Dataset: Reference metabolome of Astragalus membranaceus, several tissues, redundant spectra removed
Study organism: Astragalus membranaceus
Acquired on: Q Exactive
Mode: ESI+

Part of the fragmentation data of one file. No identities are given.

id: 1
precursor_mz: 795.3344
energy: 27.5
#mz	rel. int.
409.1620	1.00

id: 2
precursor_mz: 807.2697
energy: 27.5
#mz	rel. int.
57.0708	0.09
85.0291	0.03
97.0289	0.43
109.0289	0.03
301.0706	1.00
549.1241	0.10

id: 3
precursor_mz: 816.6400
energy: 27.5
#mz	rel. int.
57.0708	0.23
71.0863	0.21
89.0605	1.00
165.9847	0.15
341.3370	0.15
565.3626	0.13
799.6138	0.25
816.6307	0.78

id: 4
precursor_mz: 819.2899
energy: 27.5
#mz	rel. int.
447.2173	0.02
456.2314	0.01
457.2390	0.05
458.2116	0.07
471.2214	0.04
475.2148	0.06
476.2236	0.02
483.2224	0.02
484.2279	0.05
485.2366	0.29
487.2122	0.07
488.2241	0.01
489.2277	0.02
498.2079	0.02
499.2127	0.05
501.2265	0.10
502.2391	0.02
503.2474	0.08
511.2107	0.05
513.2295	0.09
517.2292	0.01
529.2250	0.02
535.2695	0.09
543.2355	0.02
544.2484	0.06
545.2562	0.05
561.2503	0.01
563.2670	0.05
571.2289	0.09
572.2462	0.12
621.2768	0.02
622.2817	0.05
760.6901	0.01
769.2559	0.04
801.2819	0.24
819.2902	1.00

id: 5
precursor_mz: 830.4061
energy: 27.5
#mz	rel. int.
492.3221	1.00
830.4084	0.65

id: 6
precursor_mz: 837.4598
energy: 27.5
#mz	rel. int.
69.0406	0.01
70.0659	0.01
160.8239	0.01
299.6859	0.01
377.7842	0.01
639.3893	0.01
657.3982	0.01
659.4114	0.01
675.4064	0.01
779.5759	0.01
819.4453	0.01
837.4603	1.00

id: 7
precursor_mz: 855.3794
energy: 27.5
#mz	rel. int.
301.0707	1.00

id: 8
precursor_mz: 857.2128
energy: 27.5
#mz	rel. int.
81.0343	0.05
85.0291	0.03
119.0494	0.11
147.0441	1.00
165.0546	0.04
301.0706	0.31
309.0970	0.07

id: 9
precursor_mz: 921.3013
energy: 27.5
#mz	rel. int.
81.0342	0.06
81.0706	0.05
105.0703	0.03
109.0288	0.04
123.1170	0.03
127.0392	0.04
147.1169	0.09
301.0705	1.00
673.2480	0.06

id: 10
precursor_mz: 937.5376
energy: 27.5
#mz	rel. int.
72.0452	0.10
76.0513	0.40
102.0555	0.04
118.0502	0.21
159.0878	0.03
160.0717	0.38
177.0983	1.00
937.5375	0.19

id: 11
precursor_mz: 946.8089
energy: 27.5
#mz	rel. int.
284.3311	1.00

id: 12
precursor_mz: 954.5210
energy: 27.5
#mz	rel. int.
334.1070	0.04
442.1989	0.13
469.1872	0.69
472.1744	0.10
487.1972	0.03
501.2131	0.37
513.1760	0.09
541.2070	0.05
573.2327	0.05
588.2579	1.00
615.2447	0.09
643.2410	0.09
647.2713	0.06
675.2664	0.91

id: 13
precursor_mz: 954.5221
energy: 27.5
#mz	rel. int.
414.1677	0.05
428.1840	0.11
442.2002	0.16
443.2070	0.09
469.1871	0.34
472.1726	0.03
501.2126	0.10
513.1768	0.28
525.2101	0.08
557.2395	0.88
587.2152	0.03
588.2582	0.23
600.2221	0.04
601.2272	0.04
615.2456	0.23
643.2401	0.22
675.2662	1.00

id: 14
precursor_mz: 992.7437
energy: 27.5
#mz	rel. int.
73.0658	0.07
79.0340	0.06
84.0468	0.07
85.1018	0.08
89.0602	0.18
178.0785	0.08
178.9572	0.07
199.1369	0.08
217.0737	0.08
252.1970	0.08
284.7062	0.09
327.7759	0.09
463.8189	0.08
478.6678	0.09
975.7026	0.12
992.7416	1.00
